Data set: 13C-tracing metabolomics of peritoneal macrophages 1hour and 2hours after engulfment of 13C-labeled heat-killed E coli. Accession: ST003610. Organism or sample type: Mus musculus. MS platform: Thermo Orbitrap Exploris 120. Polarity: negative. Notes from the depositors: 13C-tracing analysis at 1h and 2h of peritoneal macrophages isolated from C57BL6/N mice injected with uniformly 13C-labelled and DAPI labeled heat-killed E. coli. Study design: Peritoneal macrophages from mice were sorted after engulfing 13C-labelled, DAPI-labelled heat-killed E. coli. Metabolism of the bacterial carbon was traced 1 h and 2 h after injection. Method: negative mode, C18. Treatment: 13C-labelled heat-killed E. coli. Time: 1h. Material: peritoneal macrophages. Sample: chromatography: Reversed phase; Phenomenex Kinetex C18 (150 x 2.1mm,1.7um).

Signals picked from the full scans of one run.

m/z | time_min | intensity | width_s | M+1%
285.083 | 1.83 | 1.3e7 | 6 | 7
299.099 | 1.83 | 9.5e6 | 6 | 7
275.054 | 1.83 | 8.6e6 | 6 | -
277.051 | 1.83 | 3.6e6 | 6 | 6
240.077 | 1.83 | 3.3e6 | 6 | 13
533.224 | 1.83 | 2.5e6 | 2 | 26
339.003 | 1.83 | 1.3e6 | 4 | -
221.067 | 1.83 | 1.2e6 | 5 | 10
286.083 | 1.83 | 1.1e6 | 6 | -
112.986 | 1.84 | 9.6e5 | 10 | -
116.929 | 1.84 | 7.4e6 | 3 | -
117.929 | 1.86 | 8.8e5 | 9 | -
242.176 | 1.86 | 1.4e7 | 2 | 13
170.028 | 1.87 | 2.8e6 | 2 | 9
134.895 | 1.87 | 1.5e6 | 3 | -
619.261 | 1.87 | 1.5e6 | 2 | 26
244.138 | 1.87 | 1.5e6 | 3 | 12
288.064 | 1.87 | 1.1e6 | 2 | 33
145.963 | 1.88 | 1.4e6 | 2 | 8
243.160 | 1.88 | 2.1e6 | 2 | 13
207.106 | 1.90 | 2.1e6 | 7 | 10
116.929 | 1.90 | 7.0e6 | 5 | -
221.121 | 1.91 | 1.3e7 | 7 | -
277.184 | 1.91 | 2.8e6 | 2 | 16
141.017 | 1.91 | 1.7e6 | 8 | -
619.289 | 1.92 | 2.9e6 | 2 | 30
161.100 | 1.92 | 1.2e6 | 9 | 9
265.148 | 1.92 | 1.1e7 | 2 | 13
237.098 | 1.92 | 1.6e6 | 9 | -
222.125 | 1.92 | 1.4e6 | 10 | 9
297.153 | 1.93 | 2.9e7 | 2 | 17
215.165 | 1.93 | 1.9e6 | 2 | 13
291.200 | 1.94 | 1.6e6 | 2 | 18
213.150 | 1.94 | 4.9e6 | 2 | 11
555.273 | 1.94 | 3.6e6 | 1 | 31
507.273 | 1.95 | 1.9e6 | 2 | 26
531.273 | 1.95 | 1.5e6 | 2 | 29
311.169 | 1.96 | 7.9e7 | 2 | 17
411.094 | 1.96 | 1.1e6 | 2 | 17
293.176 | 1.96 | 7.0e6 | 2 | 16
309.174 | 1.96 | 3.9e6 | 2 | 14
116.929 | 1.96 | 5.9e6 | 15 | -
557.289 | 1.97 | 1.0e6 | 2 | 37
353.200 | 1.97 | 3.0e6 | 2 | 15
141.017 | 1.97 | 1.7e6 | 5 | -
211.127 | 1.97 | 9.3e5 | 10 | -
325.184 | 1.98 | 6.8e7 | 2 | 19
293.180 | 1.98 | 3.5e6 | 2 | 14
397.227 | 1.98 | 1.4e6 | 1 | 19
277.145 | 1.98 | 1.4e6 | 2 | 15
421.227 | 1.98 | 1.1e6 | 1 | 20
509.289 | 1.99 | 6.6e6 | 2 | 29
559.304 | 1.99 | 1.1e6 | 2 | -
339.200 | 2.01 | 2.6e7 | 2 | 21
599.320 | 2.01 | 5.6e6 | 2 | 28
143.108 | 2.01 | 2.1e6 | 2 | 7
365.088 | 2.01 | 3.4e6 | 3 | 15
524.300 | 2.01 | 2.6e6 | 2 | 24
351.073 | 2.01 | 1.9e6 | 3 | 10
473.283 | 2.02 | 1.6e6 | 2 | 34
337.206 | 2.02 | 1.3e6 | 2 | 22
366.222 | 2.03 | 1.1e6 | 8 | -
381.232 | 2.03 | 9.9e5 | 1 | 15
136.892 | 2.04 | 1.8e6 | 5 | -
239.060 | 2.04 | 1.4e7 | 2 | 6
223.028 | 2.04 | 5.6e6 | 2 | 5
240.059 | 2.04 | 1.9e6 | 2 | 8
357.123 | 2.05 | 1.1e6 | 12 | -
911.461 | 2.05 | 1.1e6 | 2 | 100
239.129 | 2.06 | 1.9e6 | 2 | 14
243.197 | 2.06 | 1.7e6 | 2 | 16
285.207 | 2.08 | 9.0e5 | 2 | 18
366.222 | 2.08 | 2.4e6 | 3 | -
141.017 | 2.09 | 1.4e6 | 2 | -
366.221 | 2.10 | 2.7e6 | 1 | -
157.123 | 2.10 | 1.8e7 | 2 | 7
134.895 | 2.10 | 6.8e6 | 2 | -
487.419 | 2.10 | 5.7e6 | 2 | 29
463.328 | 2.10 | 1.8e6 | 2 | 23
473.218 | 2.11 | 3.2e7 | 2 | 29
459.203 | 2.11 | 8.5e6 | 2 | 27
449.174 | 2.11 | 5.4e6 | 2 | 25
141.017 | 2.11 | 1.4e6 | 3 | -
446.171 | 2.11 | 1.0e6 | 12 | -
255.197 | 2.11 | 2.6e6 | 2 | 17
421.148 | 2.11 | 2.5e6 | 13 | -
429.180 | 2.11 | 1.3e6 | 13 | 24
211.134 | 2.12 | 4.6e6 | 2 | 11
366.221 | 2.12 | 4.1e6 | 2 | -
352.202 | 2.12 | 1.3e6 | 6 | -
375.294 | 2.13 | 6.7e7 | 19 | -
351.203 | 2.13 | 2.1e7 | 16 | -
365.164 | 2.13 | 8.0e6 | 14 | 9
419.151 | 2.13 | 5.6e6 | 15 | 15
453.271 | 2.13 | 3.7e6 | 19 | 25
377.290 | 2.13 | 2.3e6 | 18 | -
371.138 | 2.13 | 1.4e6 | 10 | -
443.142 | 2.13 | 1.1e6 | 13 | -
377.299 | 2.13 | 1.4e6 | 18 | -
136.892 | 2.14 | 1.8e6 | 1 | -
313.239 | 2.14 | 9.9e5 | 2 | 19
134.895 | 2.15 | 6.0e6 | 2 | -
500.278 | 2.15 | 2.2e6 | 3 | 31
315.254 | 2.16 | 1.4e7 | 2 | 19
351.231 | 2.16 | 2.5e6 | 2 | 17
257.176 | 2.16 | 2.7e7 | 1 | 15
376.297 | 2.16 | 1.4e7 | 18 | -
587.471 | 2.16 | 6.1e6 | 1 | 40
465.305 | 2.16 | 5.1e6 | 2 | 32
563.381 | 2.16 | 3.0e6 | 1 | 33
389.322 | 2.16 | 2.0e6 | 10 | 13
520.394 | 2.17 | 2.4e6 | 14 | -
383.175 | 2.17 | 1.1e6 | 13 | -
428.874 | 2.17 | 1.0e6 | 2 | -
255.233 | 2.18 | 1.3e6 | 18 | -
313.079 | 2.18 | 2.7e6 | 2 | -
171.139 | 2.19 | 2.3e7 | 1 | 10
467.287 | 2.19 | 1.2e7 | 18 | -
391.306 | 2.19 | 9.4e6 | 19 | -
501.435 | 2.19 | 7.5e6 | 2 | 32
411.170 | 2.19 | 3.4e6 | 14 | 14
361.278 | 2.19 | 3.3e6 | 18 | -
477.344 | 2.19 | 2.8e6 | 2 | 29
407.266 | 2.19 | 2.8e6 | 17 | 22
352.206 | 2.19 | 2.6e6 | 15 | -
306.197 | 2.19 | 2.5e6 | 12 | -
221.121 | 2.19 | 9.5e5 | 9 | -
761.581 | 2.19 | 1.0e6 | 18 | -
389.273 | 2.19 | 9.1e5 | 15 | 21
365.218 | 2.20 | 4.2e7 | 13 | -
305.197 | 2.20 | 3.5e7 | 13 | 12
449.294 | 2.20 | 2.9e6 | 11 | 22
468.290 | 2.20 | 2.8e6 | 17 | -
403.289 | 2.20 | 1.9e6 | 14 | -
611.402 | 2.20 | 1.1e6 | 9 | -
283.264 | 2.20 | 9.8e5 | 16 | -
134.895 | 2.21 | 1.0e7 | 5 | -
425.185 | 2.21 | 5.6e6 | 12 | 17
389.326 | 2.21 | 1.9e6 | 13 | -
97.328 | 2.21 | 8.9e5 | 18 | -
865.502 | 2.21 | 2.3e7 | 1 | 57
391.315 | 2.21 | 7.3e6 | 17 | -
271.228 | 2.21 | 4.9e6 | 2 | 18
367.215 | 2.21 | 2.8e6 | 11 | -
473.385 | 2.22 | 2.4e6 | 14 | 32
327.254 | 2.22 | 1.4e6 | 2 | -
390.312 | 2.23 | 6.8e7 | 18 | -
533.406 | 2.23 | 1.8e7 | 13 | -
519.391 | 2.23 | 7.2e6 | 15 | -
366.222 | 2.23 | 5.5e6 | 7 | -
535.403 | 2.23 | 1.2e6 | 4 | 46
617.482 | 2.23 | 1.2e6 | 9 | -
766.539 | 2.23 | 1.1e6 | 14 | -
136.892 | 2.23 | 3.0e6 | 11 | -
841.502 | 2.23 | 2.5e7 | 2 | 55
116.929 | 2.23 | 9.8e6 | 2 | -
791.487 | 2.23 | 4.4e6 | 2 | 42
604.462 | 2.23 | 2.0e6 | 2 | 36
736.519 | 2.23 | 1.6e6 | 1 | 41
93.501 | 2.23 | 1.0e6 | 1 | -
593.373 | 2.24 | 1.8e6 | 13 | 41
389.309 | 2.24 | 2.7e8 | 19 | -
134.895 | 2.24 | 7.2e6 | 2 | -
534.410 | 2.24 | 6.0e6 | 13 | -
417.341 | 2.24 | 1.4e6 | 12 | 27
269.212 | 2.24 | 1.3e6 | 3 | 23
90.834 | 2.24 | 1.1e6 | 1 | -
788.545 | 2.25 | 1.6e6 | 12 | -
817.502 | 2.25 | 8.1e7 | 1 | 51
90.834 | 2.25 | 4.0e6 | 1 | -
90.946 | 2.25 | 1.8e6 | 1 | -
329.288 | 2.25 | 1.1e6 | 35 | -
470.261 | 2.26 | 1.3e6 | 22 | 23
366.222 | 2.26 | 4.6e6 | 5 | -
767.487 | 2.26 | 2.6e6 | 2 | 40
701.594 | 2.26 | 1.5e6 | 10 | -
535.413 | 2.26 | 8.8e5 | 12 | -
867.518 | 2.27 | 2.2e7 | 1 | 54
618.477 | 2.27 | 3.7e6 | 2 | 40
574.451 | 2.27 | 2.3e6 | 2 | 36
392.309 | 2.27 | 2.0e6 | 19 | -
145.963 | 2.27 | 1.8e6 | 9 | -
616.462 | 2.27 | 1.1e6 | 2 | 43
141.017 | 2.27 | 1.0e6 | 5 | -
116.929 | 2.27 | 1.7e7 | 2 | -
844.522 | 2.27 | 7.7e6 | 3 | -
839.564 | 2.27 | 8.9e5 | 8 | -
793.502 | 2.28 | 4.3e7 | 1 | 46
185.155 | 2.28 | 2.1e6 | 1 | 14
88.167 | 2.28 | 2.0e6 | 1 | -
743.487 | 2.28 | 6.3e6 | 2 | 44
786.529 | 2.28 | 1.9e6 | 19 | 50
810.529 | 2.28 | 1.7e6 | 8 | -
838.560 | 2.28 | 1.6e6 | 12 | -
515.450 | 2.28 | 1.1e6 | 1 | 32
843.518 | 2.29 | 1.4e7 | 3 | -
297.244 | 2.29 | 1.3e6 | 2 | 20
869.534 | 2.30 | 3.6e7 | 1 | 51
134.895 | 2.30 | 5.8e6 | 2 | -
96.615 | 2.30 | 1.5e6 | 1 | -
769.502 | 2.31 | 4.5e7 | 2 | 45
881.519 | 2.31 | 4.7e6 | 2 | 55
117.929 | 2.32 | 3.0e6 | 5 | -
114.934 | 2.32 | 1.5e6 | 23 | -
907.534 | 2.32 | 2.2e6 | 2 | 56
165.041 | 2.32 | 1.3e6 | 2 | -
452.279 | 2.32 | 1.1e6 | 2 | 18
588.467 | 2.32 | 3.5e6 | 2 | 41
117.929 | 2.33 | 3.1e6 | 4 | -
339.200 | 2.33 | 1.4e6 | 20 | -
823.529 | 2.33 | 1.1e6 | 2 | -
819.518 | 2.33 | 2.3e8 | 2 | 51
91.058 | 2.33 | 1.2e7 | 2 | -
91.170 | 2.33 | 6.0e6 | 1 | -
764.550 | 2.33 | 2.7e6 | 1 | 44
91.281 | 2.33 | 1.2e6 | 1 | -
389.326 | 2.33 | 1.1e6 | 11 | -
825.537 | 2.33 | 9.3e5 | 2 | 45
698.471 | 2.33 | 8.8e5 | 17 | -
845.534 | 2.34 | 1.9e7 | 2 | 53
202.079 | 2.34 | 4.3e6 | 67 | -
342.173 | 2.34 | 1.2e6 | 16 | -
857.518 | 2.34 | 4.2e7 | 2 | 47
871.549 | 2.34 | 6.1e6 | 2 | -
95.280 | 2.34 | 1.8e6 | 2 | -
873.556 | 2.34 | 1.2e6 | 2 | -
311.169 | 2.35 | 2.4e6 | 33 | -
883.534 | 2.35 | 6.0e7 | 2 | 50
98.171 | 2.35 | 2.8e6 | 2 | -
98.283 | 2.35 | 1.2e6 | 2 | -
711.981 | 2.35 | 9.6e5 | 5 | 43
88.391 | 2.36 | 1.3e6 | 3 | -
116.929 | 2.37 | 2.6e7 | 4 | -
343.171 | 2.37 | 9.7e6 | 17 | -
205.160 | 2.37 | 5.9e6 | 1 | 16
88.503 | 2.37 | 2.2e6 | 1 | -
719.487 | 2.37 | 9.9e5 | 2 | 54
795.518 | 2.37 | 1.1e8 | 2 | 49
88.391 | 2.37 | 5.7e6 | 1 | -
199.170 | 2.37 | 1.5e6 | 1 | -
893.555 | 2.37 | 1.1e6 | 2 | 49
821.534 | 2.38 | 6.5e7 | 2 | 48
341.174 | 2.38 | 2.6e7 | 17 | 12
833.518 | 2.38 | 1.0e7 | 2 | 41
871.550 | 2.38 | 1.0e7 | 1 | 52
91.282 | 2.38 | 3.1e6 | 2 | -
91.394 | 2.38 | 1.2e6 | 2 | -
199.170 | 2.38 | 4.4e6 | 1 | 12
529.466 | 2.38 | 2.1e6 | 2 | 37
271.228 | 2.38 | 9.0e5 | 2 | 23
745.503 | 2.39 | 1.9e7 | 2 | 47
859.534 | 2.39 | 1.8e7 | 2 | 51
366.222 | 2.39 | 1.6e6 | 1 | -
724.486 | 2.39 | 9.4e5 | 12 | -
847.549 | 2.40 | 4.3e6 | 2 | 50
366.222 | 2.40 | 1.3e6 | 5 | -
85.724 | 2.40 | 1.3e6 | 2 | -
344.175 | 2.41 | 1.2e6 | 16 | -
771.518 | 2.41 | 1.7e8 | 2 | 48
85.725 | 2.41 | 8.9e6 | 1 | -
85.836 | 2.41 | 4.1e6 | 1 | -
843.539 | 2.42 | 4.3e6 | 2 | 58
871.533 | 2.42 | 2.4e6 | 2 | 44
869.555 | 2.42 | 1.6e7 | 2 | 54
91.282 | 2.42 | 2.0e6 | 1 | -
265.148 | 2.42 | 1.2e6 | 38 | 19
821.534 | 2.43 | 4.3e7 | 2 | 54
401.141 | 2.43 | 1.3e6 | 17 | -
91.394 | 2.43 | 9.3e5 | 2 | -
445.239 | 2.43 | 5.8e6 | 45 | -
895.571 | 2.43 | 1.3e6 | 2 | 46
873.565 | 2.44 | 4.5e6 | 1 | 49
436.283 | 2.44 | 2.5e6 | 4 | 39
909.550 | 2.45 | 7.3e6 | 2 | 51
145.963 | 2.45 | 2.0e6 | 8 | -
797.534 | 2.45 | 2.7e7 | 2 | 47
88.615 | 2.45 | 1.2e6 | 1 | -
98.395 | 2.46 | 1.7e6 | 3 | -
437.247 | 2.46 | 1.2e6 | 2 | 27
444.246 | 2.46 | 2.8e6 | 41 | -
759.518 | 2.47 | 1.1e6 | 2 | 59
443.242 | 2.47 | 1.4e7 | 45 | -
769.503 | 2.48 | 4.0e6 | 2 | 48
117.929 | 2.48 | 3.0e6 | 7 | -
301.217 | 2.49 | 1.1e6 | 2 | 23
462.299 | 2.49 | 9.1e5 | 2 | 32
795.518 | 2.49 | 2.2e6 | 2 | 51
145.963 | 2.49 | 1.8e6 | 5 | -
98.506 | 2.49 | 1.5e6 | 4 | -
91.506 | 2.49 | 1.1e6 | 1 | -
823.549 | 2.50 | 5.3e7 | 2 | 47
91.618 | 2.50 | 1.0e6 | 2 | -
116.929 | 2.50 | 2.4e7 | 1 | -
98.395 | 2.51 | 8.1e6 | 1 | -
885.549 | 2.51 | 3.5e8 | 2 | 52
98.507 | 2.51 | 9.3e6 | 2 | -
719.487 | 2.51 | 2.6e6 | 2 | 42
413.246 | 2.51 | 2.6e6 | 2 | 21
325.184 | 2.51 | 2.2e6 | 27 | -
98.618 | 2.51 | 2.1e6 | 2 | -
536.381 | 2.51 | 1.5e6 | 23 | -
297.153 | 2.51 | 1.3e6 | 22 | -
221.390 | 2.51 | 1.1e6 | 2 | -
116.929 | 2.52 | 2.5e7 | 2 | -
911.565 | 2.52 | 5.8e6 | 2 | 58
158.939 | 2.52 | 2.0e6 | 15 | -
118.927 | 2.53 | 1.0e6 | 42 | -
835.534 | 2.53 | 8.7e6 | 2 | 50
849.565 | 2.53 | 2.1e6 | 2 | 48
886.529 | 2.53 | 1.2e6 | 2 | -
136.892 | 2.54 | 2.4e6 | 2 | -
745.503 | 2.55 | 6.7e6 | 3 | 44
116.929 | 2.56 | 2.2e7 | 2 | 1
747.519 | 2.56 | 1.3e7 | 2 | 45
327.233 | 2.56 | 1.1e7 | 2 | 22
771.518 | 2.56 | 7.7e6 | 2 | 47
363.210 | 2.56 | 3.8e6 | 2 | 23
389.247 | 2.56 | 2.5e6 | 2 | 21
657.529 | 2.56 | 1.2e6 | 2 | 51
117.929 | 2.57 | 3.3e6 | 8 | -
871.570 | 2.57 | 2.2e6 | 3 | 46
86.060 | 2.57 | 2.1e6 | 1 | -
443.260 | 2.57 | 1.1e6 | 51 | -
85.949 | 2.57 | 7.6e6 | 1 | -
116.929 | 2.58 | 2.3e7 | 2 | 1
145.963 | 2.58 | 1.9e6 | 4 | -
773.533 | 2.58 | 1.6e8 | 2 | 47
861.550 | 2.58 | 2.2e7 | 4 | 49
897.586 | 2.58 | 3.0e6 | 2 | 54
95.728 | 2.58 | 9.0e5 | 4 | -
530.302 | 2.61 | 1.2e6 | 8 | -
799.550 | 2.62 | 7.6e6 | 2 | 49
158.939 | 2.62 | 1.9e6 | 4 | -
145.963 | 2.62 | 1.8e6 | 4 | -
117.929 | 2.63 | 2.2e6 | 1 | -
887.566 | 2.64 | 7.8e6 | 3 | 48
227.202 | 2.64 | 6.3e6 | 2 | 16
557.497 | 2.64 | 2.8e6 | 2 | 38
303.233 | 2.66 | 2.7e7 | 2 | 21
339.210 | 2.66 | 4.6e6 | 2 | 25
633.529 | 2.66 | 3.8e6 | 2 | 46
158.939 | 2.66 | 1.8e6 | 2 | -
441.263 | 2.66 | 2.6e6 | 50 | 26
485.271 | 2.66 | 2.0e6 | 81 | -
135.895 | 2.66 | 1.4e6 | 10 | -
446.243 | 2.66 | 1.1e6 | 39 | -
116.929 | 2.68 | 2.2e7 | 1 | -
329.249 | 2.69 | 5.0e6 | 2 | 26
253.217 | 2.69 | 4.4e6 | 3 | 15
136.892 | 2.69 | 3.5e6 | 11 | -
114.934 | 2.69 | 1.3e6 | 19 | -
365.226 | 2.69 | 1.2e6 | 2 | 21
583.513 | 2.69 | 1.4e6 | 3 | 45
441.278 | 2.71 | 3.0e6 | 2 | 29
145.963 | 2.71 | 1.9e6 | 7 | -
158.939 | 2.73 | 1.8e6 | 3 | -
913.581 | 2.73 | 7.0e6 | 3 | 55
365.249 | 2.74 | 3.2e6 | 2 | 24
365.247 | 2.75 | 3.7e6 | 2 | 20
609.528 | 2.75 | 3.0e6 | 2 | 48
480.310 | 2.75 | 2.4e6 | 6 | 27
158.939 | 2.75 | 1.8e6 | 3 | -
389.292 | 2.75 | 1.2e6 | 2 | 18
279.233 | 2.75 | 1.4e7 | 2 | 19
136.892 | 2.76 | 4.0e6 | 2 | -
116.929 | 2.76 | 2.1e7 | 2 | -
135.895 | 2.76 | 1.4e6 | 6 | 8
329.249 | 2.76 | 1.1e6 | 2 | 25
367.270 | 2.77 | 1.4e6 | 21 | -
116.929 | 2.78 | 2.0e7 | 1 | -
797.533 | 2.78 | 2.2e6 | 2 | 46
391.262 | 2.80 | 5.5e6 | 2 | 22
145.963 | 2.80 | 1.8e6 | 3 | -
415.307 | 2.80 | 8.9e5 | 2 | 29
136.892 | 2.81 | 3.7e6 | 3 | -
365.265 | 2.81 | 9.7e7 | 81 | 20
721.503 | 2.82 | 4.7e6 | 3 | 44
241.217 | 2.82 | 2.4e6 | 2 | 15
158.939 | 2.82 | 1.9e6 | 2 | -
747.518 | 2.84 | 2.6e7 | 3 | 45
305.249 | 2.84 | 2.8e6 | 2 | 22
83.058 | 2.84 | 1.3e6 | 2 | -
158.939 | 2.85 | 1.9e6 | 2 | -
773.534 | 2.87 | 4.7e6 | 4 | 45
116.929 | 2.87 | 2.0e7 | 3 | -
391.262 | 2.87 | 2.1e6 | 2 | 19
158.939 | 2.87 | 2.0e6 | 2 | -
145.963 | 2.89 | 1.8e6 | 7 | -
116.929 | 2.91 | 2.2e7 | 4 | -
367.270 | 2.91 | 1.4e6 | 14 | -
863.566 | 2.91 | 2.9e6 | 5 | 49
117.929 | 2.91 | 2.5e6 | 5 | -
135.895 | 2.91 | 1.5e6 | 4 | -
464.315 | 2.92 | 1.2e6 | 8 | 31
775.550 | 2.93 | 1.8e6 | 3 | 46
331.264 | 2.93 | 5.4e6 | 2 | 23
367.242 | 2.93 | 2.7e6 | 2 | 28
158.939 | 2.94 | 2.2e6 | 4 | -
801.565 | 2.95 | 1.4e6 | 3 | 42
116.929 | 2.96 | 1.9e7 | 3 | -
